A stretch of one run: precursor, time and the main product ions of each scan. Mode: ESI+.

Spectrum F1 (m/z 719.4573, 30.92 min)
[135.0789, 5]
[136.0819, 2]
[184.0711, 100]
[185.0745, 9]
[191.1407, 36]
[192.1440, 29]
[193.1466, 5]

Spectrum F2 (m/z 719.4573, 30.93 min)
[184.0695, 12]
[191.0891, 5]
[192.1923, 3]
[411.1697, 2]
[533.4303, 7]
[534.4301, 5]
[645.4349, 5]
[646.4517, 21]
[701.5649, 12]
[702.4506, 100]

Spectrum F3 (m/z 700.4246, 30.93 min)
[104.1065, 7]
[184.0709, 39]
[191.1411, 13]
[264.0924, 32]
[337.2709, 5]
[398.8383, 4]
[482.2553, 44]
[483.2619, 6]
[580.3233, 5]
[700.4243, 100]

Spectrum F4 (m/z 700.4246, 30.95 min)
[191.0480, 59]
[482.2874, 48]
[532.2217, 21]
[580.4760, 29]
[588.3508, 26]
[602.5724, 9]
[640.3740, 9]
[642.8589, 10]
[644.4305, 100]
[682.4708, 24]

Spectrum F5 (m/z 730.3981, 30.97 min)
[135.0786, 11]
[149.0943, 7]
[151.0736, 15]
[177.1248, 17]
[184.0709, 100]
[191.1404, 69]
[205.1196, 38]
[207.1349, 31]
[339.2856, 12]
[496.2774, 8]

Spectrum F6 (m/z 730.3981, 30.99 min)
[184.1171, 26]
[496.3706, 92]
[524.3157, 57]
[670.5767, 69]
[674.4103, 82]
[685.1411, 23]
[702.4901, 65]
[703.4791, 35]
[711.5919, 40]
[712.5555, 100]

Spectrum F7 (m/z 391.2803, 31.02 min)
[113.0536, 22]
[148.9290, 74]
[166.9571, 14]
[251.0818, 3]
[260.1918, 4]
[261.1269, 19]
[279.0346, 100]
[373.3042, 5]

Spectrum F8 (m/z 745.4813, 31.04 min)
[183.9348, 92]
[191.0184, 59]
[410.2524, 25]
[532.2932, 31]
[554.2478, 16]
[555.4062, 44]
[644.3362, 100]
[685.5792, 19]
[700.3663, 90]
[727.3512, 29]

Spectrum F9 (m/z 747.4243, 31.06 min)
[183.9833, 100]
[185.0885, 13]
[663.3899, 5]
[688.0812, 9]
[692.4731, 5]
[712.3127, 5]
[717.7791, 6]
[729.5630, 12]
[730.5914, 23]
[731.5607, 4]

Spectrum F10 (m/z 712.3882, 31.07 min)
[135.0787, 17]
[149.0941, 8]
[177.1252, 15]
[191.1405, 100]
[203.1041, 13]
[205.1198, 14]
[522.2542, 7]
[600.2637, 8]
[684.3944, 11]
[712.3842, 8]

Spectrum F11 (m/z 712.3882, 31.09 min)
[329.2538, 8]
[330.2491, 9]
[471.2378, 8]
[592.7228, 8]
[628.3956, 8]
[652.6276, 9]
[656.2959, 12]
[684.5333, 100]
[693.9860, 15]
[694.7244, 19]

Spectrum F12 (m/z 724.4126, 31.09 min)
[135.0789, 5]
[149.0943, 3]
[191.1407, 13]
[192.1440, 7]
[213.1223, 54]
[214.1257, 27]
[532.2717, 38]
[533.2745, 100]
[534.2770, 33]
[724.4123, 30]

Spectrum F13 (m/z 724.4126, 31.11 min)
[213.0941, 3]
[532.3422, 38]
[533.3232, 100]
[534.3242, 25]

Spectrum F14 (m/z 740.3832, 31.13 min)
[548.3518, 42]
[549.2889, 100]
[550.3466, 30]
[641.7441, 4]
[680.9020, 3]
[681.5970, 17]
[696.4304, 17]
[697.5065, 10]
[722.4951, 7]
[723.8542, 6]

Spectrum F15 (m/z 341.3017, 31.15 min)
[95.0846, 11]
[97.1002, 6]
[103.0743, 1]
[109.1001, 8]
[111.1158, 3]
[123.1156, 4]
[137.1308, 2]
[267.2656, 2]
[285.2758, 10]
[341.3012, 100]

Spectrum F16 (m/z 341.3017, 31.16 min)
[81.0919, 8]
[95.0297, 14]
[97.0765, 16]
[109.0197, 15]
[111.0594, 10]
[123.0112, 16]
[137.0836, 11]
[249.1816, 14]
[267.1591, 53]
[285.2240, 100]

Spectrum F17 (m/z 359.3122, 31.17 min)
[109.0997, 5]
[227.9221, 7]
[229.9212, 12]
[267.9646, 13]
[268.2976, 6]
[269.9635, 21]
[278.8097, 6]
[318.8527, 100]
[328.8474, 31]
[341.3039, 9]

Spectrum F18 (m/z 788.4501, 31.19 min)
[184.0705, 95]
[506.2714, 14]
[591.5283, 15]
[598.3278, 16]
[603.6767, 100]
[703.9164, 22]
[729.6935, 13]
[752.3973, 14]
[770.5681, 70]
[771.5242, 16]

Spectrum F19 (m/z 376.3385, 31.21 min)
[151.0198, 28]
[209.0620, 16]
[216.0926, 18]
[244.1043, 23]
[246.0654, 19]
[288.0689, 39]
[319.2507, 19]
[348.2328, 15]
[358.3704, 100]
[359.2561, 86]

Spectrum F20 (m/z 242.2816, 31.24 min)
[102.0998, 11]
[146.1072, 11]
[168.1535, 18]
[182.0779, 32]
[197.1980, 10]
[200.0958, 51]
[206.1758, 15]
[207.1442, 22]
[224.1488, 100]
[225.1714, 69]

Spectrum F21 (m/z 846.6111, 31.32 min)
[184.1205, 10]
[640.0787, 8]
[661.6782, 100]
[759.5594, 20]
[786.4403, 14]
[787.6422, 18]
[796.5303, 9]
[814.6753, 9]
[828.6808, 37]
[829.6003, 20]

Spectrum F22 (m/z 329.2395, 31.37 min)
[174.9553, 11]
[203.0127, 11]
[209.1771, 21]
[229.0252, 8]
[250.9280, 58]
[252.9804, 100]
[269.0838, 23]
[283.2028, 10]
[311.1628, 79]
[312.0920, 14]

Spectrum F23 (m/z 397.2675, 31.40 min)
[95.0845, 58]
[97.1004, 39]
[109.1002, 68]
[123.1153, 42]
[125.0949, 46]
[171.0997, 93]
[338.1974, 95]
[356.2082, 43]
[379.2611, 33]
[397.2713, 100]

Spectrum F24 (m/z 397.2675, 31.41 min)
[254.2008, 9]
[265.2337, 12]
[271.1967, 14]
[281.2151, 9]
[318.9470, 9]
[337.3817, 23]
[338.3084, 14]
[339.2004, 20]
[361.3009, 25]
[379.2241, 100]

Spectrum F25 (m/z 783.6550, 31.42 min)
[124.9982, 5]
[146.9799, 72]
[184.0710, 100]
[185.0737, 10]
[346.1164, 3]
[577.5092, 3]
[578.5147, 26]
[599.4949, 6]
[600.4954, 43]
[724.4816, 11]

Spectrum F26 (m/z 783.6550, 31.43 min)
[184.0900, 3]
[521.3962, 3]
[578.6461, 3]
[600.6097, 15]
[723.4832, 17]
[724.4946, 100]
[751.3469, 5]
[761.6688, 4]
[765.4517, 10]
[766.2917, 6]

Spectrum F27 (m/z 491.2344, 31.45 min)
[431.3150, 6]
[433.4688, 5]
[448.8175, 4]
[473.3341, 20]
[474.4479, 7]
[486.3676, 8]
[487.2677, 7]
[488.2022, 12]
[489.1927, 100]
[491.2354, 70]

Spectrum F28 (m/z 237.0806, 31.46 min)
[116.9667, 76]
[134.9770, 10]
[152.9874, 3]
[195.0337, 100]
[237.0808, 7]

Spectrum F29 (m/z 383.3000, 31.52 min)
[177.0425, 7]
[207.2350, 8]
[211.2182, 10]
[247.2411, 11]
[269.1427, 7]
[271.2220, 13]
[323.2369, 100]
[342.2803, 7]
[347.0728, 7]
[365.2267, 61]

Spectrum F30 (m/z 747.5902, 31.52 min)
[184.0710, 100]
[185.0747, 8]
[747.5833, 71]

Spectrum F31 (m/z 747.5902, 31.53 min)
[183.9489, 100]
[184.9424, 8]
[406.2865, 7]
[407.3376, 28]
[463.2779, 9]
[481.4462, 6]
[606.6539, 5]
[629.6735, 3]
[729.5149, 11]
[730.3633, 4]

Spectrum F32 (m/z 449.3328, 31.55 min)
[213.0744, 9]
[243.0625, 28]
[389.2001, 27]
[393.0945, 44]
[406.3863, 15]
[413.1349, 16]
[417.3243, 10]
[423.0332, 7]
[431.3041, 100]
[432.2842, 13]

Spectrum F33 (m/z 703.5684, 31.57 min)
[183.9895, 100]
[341.2851, 6]
[364.3349, 6]
[467.2319, 4]
[504.3215, 6]
[629.3685, 4]
[644.5173, 5]
[647.2606, 8]
[685.5723, 50]
[686.6387, 5]

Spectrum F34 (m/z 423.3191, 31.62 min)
[311.2068, 2]
[363.3024, 2]
[367.2296, 24]
[382.1425, 100]
[405.2735, 19]
[406.2496, 5]
[414.8485, 4]

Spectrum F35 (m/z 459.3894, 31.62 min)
[116.9741, 4]
[134.0004, 19]
[134.9844, 4]
[158.0000, 12]
[173.0305, 5]
[175.0263, 100]
[193.0361, 3]
[347.1367, 3]
[401.2427, 8]
[403.1971, 12]

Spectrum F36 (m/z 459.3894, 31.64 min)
[158.1790, 28]
[174.9652, 96]
[371.2138, 14]
[399.2451, 46]
[400.3611, 70]
[401.3571, 60]
[403.2213, 96]
[417.4068, 24]
[441.3183, 100]
[442.2814, 62]

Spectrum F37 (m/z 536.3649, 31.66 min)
[104.1058, 12]
[149.0429, 19]
[184.0710, 5]
[281.0476, 31]
[299.0580, 31]
[344.9723, 8]
[359.0237, 5]
[364.3529, 8]
[395.3468, 100]
[415.0315, 15]

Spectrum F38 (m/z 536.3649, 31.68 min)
[281.0399, 4]
[395.3890, 34]
[475.3160, 3]
[503.1295, 7]
[518.4285, 100]
[519.2371, 16]

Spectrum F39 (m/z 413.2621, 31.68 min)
[101.0585, 2]
[111.0427, 3]
[115.0853, 16]
[130.0847, 10]
[147.1109, 4]
[171.0023, 2]
[189.0134, 3]
[301.1371, 20]
[324.3223, 6]
[413.2610, 100]

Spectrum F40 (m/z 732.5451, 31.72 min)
[183.9733, 100]
[448.2816, 4]
[547.5009, 3]
[619.4601, 4]
[620.3821, 4]
[672.2515, 8]
[673.5437, 4]
[713.9001, 3]
[714.5892, 9]
[715.5923, 4]

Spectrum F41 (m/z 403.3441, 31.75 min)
[175.0894, 5]
[176.0734, 6]
[272.2542, 6]
[356.3741, 5]
[357.4238, 6]
[365.3502, 5]
[366.3327, 53]
[367.3409, 66]
[384.3507, 92]
[385.3540, 100]

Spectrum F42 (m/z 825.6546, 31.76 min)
[423.4316, 57]
[424.3115, 100]
[425.3138, 53]
[640.4862, 3]
[765.5902, 3]
[766.5765, 11]
[807.5303, 7]
[808.6134, 2]

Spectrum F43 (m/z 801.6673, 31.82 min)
[183.9431, 66]
[612.7844, 50]
[616.8185, 74]
[647.4667, 53]
[649.4746, 35]
[742.6152, 100]
[757.6158, 41]
[771.7413, 45]
[783.5967, 67]
[784.6332, 47]

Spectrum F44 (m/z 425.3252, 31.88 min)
[287.2437, 8]
[323.3402, 9]
[365.2933, 18]
[367.1688, 18]
[369.2178, 19]
[383.3531, 9]
[384.2734, 100]
[389.4472, 8]
[407.2412, 99]
[408.3254, 29]

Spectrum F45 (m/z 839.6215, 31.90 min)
[439.3369, 25]
[654.5865, 23]
[693.6240, 27]
[741.6881, 34]
[752.6326, 56]
[777.7188, 41]
[779.5682, 33]
[780.6384, 90]
[817.5360, 32]
[821.6462, 100]

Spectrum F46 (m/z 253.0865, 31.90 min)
[95.0845, 15]
[108.9253, 84]
[109.0999, 13]
[116.9667, 56]
[126.9354, 14]
[132.9613, 25]
[150.9538, 13]
[168.9819, 100]
[195.0333, 55]
[229.9209, 35]

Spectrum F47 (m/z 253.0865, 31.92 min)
[168.9768, 17]
[175.0132, 10]
[176.9758, 9]
[193.0957, 39]
[195.0633, 75]
[207.1320, 7]
[211.0171, 60]
[217.1854, 18]
[235.1164, 100]
[236.1730, 6]

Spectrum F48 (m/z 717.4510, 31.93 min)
[135.0787, 26]
[149.0943, 14]
[163.1466, 8]
[184.0709, 74]
[185.0747, 7]
[191.1404, 100]
[219.1714, 31]
[329.2397, 11]
[481.2735, 11]
[717.4489, 11]

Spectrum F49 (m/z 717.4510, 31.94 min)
[184.0736, 7]
[191.1143, 5]
[481.3089, 7]
[532.1324, 10]
[588.5000, 6]
[635.5490, 6]
[644.3384, 23]
[657.4935, 5]
[699.5179, 22]
[700.4404, 100]

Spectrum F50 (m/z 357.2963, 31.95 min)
[115.0376, 60]
[133.0482, 4]
[227.9228, 15]
[267.9645, 42]
[287.0031, 5]
[296.2924, 3]
[298.8440, 6]
[316.8543, 100]
[317.8577, 5]
[326.8497, 31]

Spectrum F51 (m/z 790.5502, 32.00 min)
[184.0612, 7]
[423.4293, 2]
[591.3613, 5]
[605.5807, 100]
[618.4261, 2]
[658.3257, 3]
[667.9006, 4]
[731.5834, 12]
[772.6152, 8]
[773.6497, 9]

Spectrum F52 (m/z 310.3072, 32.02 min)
[197.9882, 4]
[205.0605, 4]
[212.1208, 7]
[223.1183, 4]
[226.2297, 5]
[239.9586, 6]
[251.1638, 5]
[275.1935, 52]
[292.2613, 17]
[293.3257, 100]

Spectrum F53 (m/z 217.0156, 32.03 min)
[111.0429, 5]
[114.0899, 4]
[138.9912, 2]
[155.0684, 21]
[157.0948, 3]
[173.0787, 12]
[175.9827, 2]
[177.0064, 5]
[199.0941, 2]
[217.0152, 100]

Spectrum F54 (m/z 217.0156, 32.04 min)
[111.1142, 11]
[114.0455, 6]
[147.1130, 11]
[155.0910, 37]
[157.0213, 100]
[157.9561, 16]
[173.0360, 63]
[176.0209, 34]
[199.1030, 61]
[200.0956, 11]

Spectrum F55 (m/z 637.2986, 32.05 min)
[330.2418, 2]
[337.0198, 7]
[393.0816, 17]
[469.1116, 6]
[525.1732, 40]
[581.2356, 100]
[637.2974, 16]

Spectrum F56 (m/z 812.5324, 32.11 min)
[207.9432, 75]
[605.6101, 83]
[627.6243, 39]
[689.5648, 6]
[714.5980, 35]
[725.6016, 100]
[752.5062, 6]
[753.6740, 10]
[794.7126, 15]
[795.6735, 9]

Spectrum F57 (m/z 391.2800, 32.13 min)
[113.0795, 57]
[148.9562, 65]
[166.9683, 14]
[251.0908, 3]
[261.0285, 87]
[279.0986, 100]
[355.2873, 2]
[373.3249, 3]

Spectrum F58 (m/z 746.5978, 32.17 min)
[184.0042, 100]
[193.1243, 5]
[339.3572, 4]
[503.5406, 7]
[504.3534, 5]
[547.4695, 5]
[605.6108, 28]
[661.2218, 5]
[728.5452, 22]
[729.6045, 8]

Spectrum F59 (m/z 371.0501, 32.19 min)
[129.0231, 25]
[147.0107, 22]
[195.0117, 12]
[241.2494, 28]
[259.1569, 100]
[295.1158, 6]
[311.1036, 7]
[328.9786, 52]
[353.2488, 27]
[355.0925, 28]

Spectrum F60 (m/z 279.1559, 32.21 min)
[149.0324, 20]
[166.9939, 23]
[179.0323, 4]
[205.0751, 100]
[219.0017, 6]
[221.2604, 6]
[223.1637, 5]
[243.2437, 6]
[251.0124, 4]
[261.1185, 54]

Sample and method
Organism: Homo sapiens
Acquired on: LTQ Orbitrap Velos
Preparation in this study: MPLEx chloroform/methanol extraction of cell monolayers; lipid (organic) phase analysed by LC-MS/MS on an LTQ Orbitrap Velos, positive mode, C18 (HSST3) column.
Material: cultured lung cells, lipid extract
Treatment: mock infection
Method: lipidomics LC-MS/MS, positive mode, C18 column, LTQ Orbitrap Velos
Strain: Calu-3
Extract: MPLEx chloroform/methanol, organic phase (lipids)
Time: 24 h
Dataset: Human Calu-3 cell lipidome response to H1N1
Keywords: omics, lipidomics, H7N9
